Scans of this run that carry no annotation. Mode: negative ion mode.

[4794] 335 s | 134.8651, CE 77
134.8656 (100), 99.9261 (2), 80.9537 (2)

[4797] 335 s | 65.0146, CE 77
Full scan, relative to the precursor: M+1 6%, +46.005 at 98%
65.0146 (100), 40.8592 (6)

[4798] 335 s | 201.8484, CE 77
133.0821 (7), 76.0294 (6), 61.9884 (100), 59.0139 (57)

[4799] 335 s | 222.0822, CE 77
144.5132 (7), 123.9019 (44), 99.1804 (7), 61.9884 (100)

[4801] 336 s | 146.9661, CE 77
61.9885 (100), 45.9936 (3)

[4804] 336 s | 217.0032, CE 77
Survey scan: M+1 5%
217.0026 (7), 174.9926 (27), 122.2560 (2), 112.6898 (2), 82.4893 (2), 82.3868 (2), 77.6240 (2), 59.0139 (100), 55.6316 (2), 54.4225 (3), 53.6590 (2), 49.7268 (3), 49.6714 (2)

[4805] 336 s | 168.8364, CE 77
168.8365 (100), 88.1406 (8), 78.7213 (7), 61.9450 (7), 46.6464 (9)

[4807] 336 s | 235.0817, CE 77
187.7595 (9), 137.1046 (94), 95.7695 (11), 59.0139 (100)

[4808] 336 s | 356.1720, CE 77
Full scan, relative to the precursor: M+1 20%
348.6975 (99), 197.4201 (97), 61.9886 (100), 56.4107 (97), 51.4364 (79), 50.4838 (85)

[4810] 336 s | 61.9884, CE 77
61.9884 (100), 45.9935 (7)

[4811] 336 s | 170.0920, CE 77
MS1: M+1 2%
170.0921 (53), 153.0654 (100), 109.0757 (15), 97.0754 (7), 72.0091 (50)

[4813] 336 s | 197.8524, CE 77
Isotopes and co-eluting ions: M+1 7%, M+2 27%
94.8052 (3), 61.9884 (100), 47.3193 (2), 45.9935 (2)

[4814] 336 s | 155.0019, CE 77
123.2133 (89), 91.3790 (90), 88.5073 (77), 71.9076 (90), 69.8167 (100), 68.8688 (85), 68.4400 (78), 40.7483 (93)

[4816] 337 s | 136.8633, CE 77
136.8630 (100), 46.0016 (30)

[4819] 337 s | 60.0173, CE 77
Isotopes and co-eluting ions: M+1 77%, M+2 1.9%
60.0173 (100)

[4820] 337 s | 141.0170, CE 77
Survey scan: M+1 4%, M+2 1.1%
59.0139 (100)

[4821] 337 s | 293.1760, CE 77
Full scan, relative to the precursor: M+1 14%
236.1331 (4), 236.1058 (72), 221.1550 (100), 220.1470 (49), 192.1158 (5), 133.9003 (4), 71.0139 (5), 61.9887 (5), 54.0007 (3)

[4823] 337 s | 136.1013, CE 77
136.1009 (100), 103.6630 (3), 79.1388 (3), 73.4482 (3), 67.2004 (3)

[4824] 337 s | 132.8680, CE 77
132.8681 (100), 86.5164 (2), 72.4851 (2), 68.2888 (2), 67.4879 (2), 41.6227 (2)

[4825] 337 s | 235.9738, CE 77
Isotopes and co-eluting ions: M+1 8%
123.2975 (11), 83.9129 (11), 75.2071 (8), 59.0139 (100)

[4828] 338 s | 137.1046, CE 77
137.1479 (1), 137.1326 (1), 137.1047 (100), 137.0689 (1), 136.8627 (2)

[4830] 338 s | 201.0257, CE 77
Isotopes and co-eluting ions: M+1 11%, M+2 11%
201.0257 (8), 157.0365 (8), 61.9885 (4), 59.0139 (100)

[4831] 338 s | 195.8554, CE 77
179.6776 (3), 178.9048 (3), 72.3017 (3), 61.9885 (100), 47.5614 (2), 46.1341 (2), 45.9936 (3), 45.7055 (3)

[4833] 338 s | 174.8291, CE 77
174.8286 (100), 67.0646 (13), 55.3741 (11), 46.8768 (11), 41.0205 (11), 40.5834 (9)

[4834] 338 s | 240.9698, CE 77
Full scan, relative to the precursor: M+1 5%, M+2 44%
150.6762 (10), 95.2586 (10), 74.7835 (12), 59.0139 (100)

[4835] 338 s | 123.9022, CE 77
123.9022 (100), 97.1296 (7), 97.1225 (7), 71.0810 (7)

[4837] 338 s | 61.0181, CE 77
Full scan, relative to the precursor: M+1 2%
61.0182 (100)

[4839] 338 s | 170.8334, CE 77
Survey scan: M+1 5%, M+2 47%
170.8336 (100), 150.0264 (4), 134.2419 (3), 108.6421 (4), 79.1721 (3), 55.4688 (4), 49.4027 (3), 47.3755 (3)

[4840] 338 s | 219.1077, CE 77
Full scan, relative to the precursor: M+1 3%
181.7938 (2), 137.1047 (100), 126.0679 (2), 59.0140 (8)

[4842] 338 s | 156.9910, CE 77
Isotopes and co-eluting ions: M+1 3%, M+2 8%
126.8924 (6), 74.0294 (7), 59.0139 (100)

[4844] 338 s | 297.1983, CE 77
276.1368 (7), 184.1262 (6), 137.1048 (100)

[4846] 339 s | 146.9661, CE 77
61.9885 (100), 45.9935 (3)

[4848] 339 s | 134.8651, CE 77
134.8656 (100), 76.2879 (2), 54.3231 (2), 51.2999 (2), 42.6276 (2)

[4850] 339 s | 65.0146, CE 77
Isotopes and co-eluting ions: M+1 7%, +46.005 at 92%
65.0146 (100)

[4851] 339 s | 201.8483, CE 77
181.8828 (9), 128.0930 (11), 61.9885 (100), 59.0140 (80)

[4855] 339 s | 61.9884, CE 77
61.9885 (100), 45.9935 (6)

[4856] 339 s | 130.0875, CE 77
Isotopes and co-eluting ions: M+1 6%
130.0875 (100), 60.9541 (1)

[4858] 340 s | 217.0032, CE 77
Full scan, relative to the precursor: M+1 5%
217.0039 (9), 174.9927 (30), 164.8641 (3), 59.0139 (100)

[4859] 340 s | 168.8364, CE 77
168.8366 (100), 158.3896 (6), 100.9045 (6), 85.5204 (7), 76.3183 (6), 71.0140 (6), 53.7551 (6), 53.7277 (6), 51.2887 (7), 41.0749 (7), 40.0840 (7)

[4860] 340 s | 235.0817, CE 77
139.1442 (6), 137.1049 (100), 133.9773 (7), 59.0140 (50)

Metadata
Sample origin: Escherichia coli
Mass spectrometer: Thermo Orbitrap Exploris 240
Strain: clinical isolate
Material: bacterial cell pellet
Time: 0 h
Dose: 4x MIC
Title: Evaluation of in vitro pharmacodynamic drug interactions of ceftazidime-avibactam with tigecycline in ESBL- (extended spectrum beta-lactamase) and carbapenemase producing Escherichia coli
